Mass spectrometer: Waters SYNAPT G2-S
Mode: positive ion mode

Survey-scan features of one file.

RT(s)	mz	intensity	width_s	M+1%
682	737.499	7.5e3	14	-
682	762.509	6.3e3	27	-
682	750.495	6.1e3	23	65
682	759.505	5.7e3	27	-
682	712.477	5.2e3	23	-
682	765.518	5.0e3	8	-
682	692.455	4.9e3	14	-
682	811.539	4.7e3	23	-
682	823.545	4.5e3	21	-
682	791.516	4.3e3	20	-
682	789.529	4.2e3	44	-
682	681.451	3.9e3	14	-
682	775.722	3.9e3	15	-
682	727.986	3.5e3	14	-
682	755.001	3.5e3	15	-
682	754.121	3.5e3	9	-
682	784.129	3.4e3	13	72
683	780.514	5.9e3	11	58
683	729.489	5.7e3	19	-
683	776.513	5.3e3	33	79
683	785.528	5.2e3	13	-
683	822.552	5.1e3	34	-
683	700.468	4.8e3	30	-
683	813.550	4.8e3	13	-
683	761.511	4.7e3	31	49
683	683.457	4.7e3	26	-
683	746.306	4.6e3	12	-
683	766.720	4.1e3	10	-
683	767.316	3.9e3	8	-
683	736.311	3.9e3	15	-
683	728.893	3.8e3	19	-
683	843.564	3.7e3	7	-
683	687.470	3.5e3	8	-
683	821.560	3.5e3	11	-
683	738.293	3.4e3	9	-
683	812.555	3.4e3	16	-
683	730.651	3.4e3	8	78
684	766.517	5.5e3	13	-
684	727.497	5.2e3	17	-
684	699.477	4.8e3	11	-
